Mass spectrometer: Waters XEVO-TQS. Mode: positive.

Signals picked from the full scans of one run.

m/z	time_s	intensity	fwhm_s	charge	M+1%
267.922	799	1.4e7	16	-	-
537.037	799	1.2e7	13	-	-
402.035	803	1.6e7	10	-	-
267.986	805	1.5e7	15	-	-
362.794	805	1.3e7	10	-	-
457.663	807	1.5e7	6	-	-
401.971	807	1.4e7	22	-	-
181.047	807	1.4e7	37	-	-
541.902	808	1.5e7	66	-	-
488.389	808	1.5e7	12	-	-
388.720	808	1.4e7	16	-	-
834.482	808	1.3e7	18	-	-
326.113	811	1.5e7	12	-	-
488.453	811	1.4e7	17	-	-
488.325	811	1.2e7	15	-	-
326.049	812	1.4e7	12	-	-
760.939	813	1.3e7	10	-	-
239.754	814	1.6e7	79	-	-
181.111	817	1.4e7	20	-	-
687.203	818	1.4e7	75	-	-
180.791	818	1.3e7	37	-	-
268.050	820	1.3e7	16	-	-
401.907	821	1.4e7	15	-	-
268.306	822	1.5e7	77	-	-
834.546	822	1.3e7	11	-	-
268.434	823	1.4e7	22	-	-
460.672	823	1.3e7	15	-	-
181.175	825	1.5e7	14	-	-
326.049	825	1.4e7	16	-	-
760.811	826	1.5e7	77	-	-
488.389	827	1.3e7	12	-	-
760.939	828	1.4e7	32	-	-
571.219	828	1.2e7	7	-	-
326.561	829	1.3e7	18	-	-
325.985	830	1.3e7	11	-	-
488.325	831	1.3e7	24	-	-
488.069	832	1.4e7	18	-	-
831.346	834	1.4e7	7	-	-
267.922	836	1.3e7	6	-	-
834.738	836	1.3e7	12	-	-
388.720	838	1.4e7	42	-	-
401.907	838	1.3e7	8	-	-
181.111	839	1.6e7	11	-	-
536.397	839	1.4e7	23	-	-
834.610	839	1.3e7	7	-	-
569.939	839	1.3e7	7	-	-
268.434	840	1.5e7	8	-	-
268.050	843	1.5e7	25	-	-
488.133	843	1.3e7	24	-	-
571.283	845	1.3e7	12	-	-
498.247	846	1.2e7	8	-	-
402.548	849	1.2e7	10	-	-
325.985	849	1.2e7	4	-	-
362.794	850	1.3e7	26	-	-
181.175	851	1.3e7	11	-	-
488.389	851	1.2e7	16	-	-
761.131	852	1.4e7	36	-	-
402.483	852	1.4e7	20	-	-
488.069	853	1.2e7	8	-	-
401.907	854	1.3e7	14	-	-
760.747	855	1.5e7	146	-	-
612.505	855	1.3e7	21	-	-
834.674	856	1.4e7	15	-	-
349.159	856	1.3e7	21	-	-
541.838	857	1.4e7	7	-	-
834.738	859	1.3e7	11	-	-
488.261	859	1.2e7	5	-	-
180.919	862	1.3e7	5	-	-
240.586	863	1.3e7	7	-	-
401.971	864	1.3e7	25	-	-
571.219	864	1.3e7	10	-	-
402.483	865	1.5e7	16	-	-
402.548	865	1.3e7	15	-	-
569.939	867	1.2e7	12	-	-
761.067	868	1.5e7	29	-	-
460.672	868	1.4e7	16	-	-
488.453	869	1.3e7	13	-	-
457.663	870	1.5e7	6	-	-
326.561	870	1.3e7	18	-	-
239.754	871	1.5e7	21	-	-
401.971	871	1.4e7	17	-	-
268.434	873	1.4e7	15	-	-
488.325	877	1.3e7	12	-	-
457.663	879	1.5e7	14	-	-
571.411	879	1.3e7	8	-	-
831.346	880	1.4e7	10	-	-
570.835	881	1.5e7	15	-	-
571.283	881	1.4e7	7	-	-
488.261	881	1.2e7	7	-	-
761.131	882	1.3e7	19	-	-
362.794	884	1.3e7	31	-	-
488.133	886	1.3e7	19	-	-
488.517	886	1.3e7	13	-	-
267.986	887	1.5e7	75	-	-
569.939	888	1.3e7	8	-	-
140.329	892	1.6e7	8	-	-
612.505	894	1.4e7	12	-	-
571.347	894	1.1e7	8	-	-
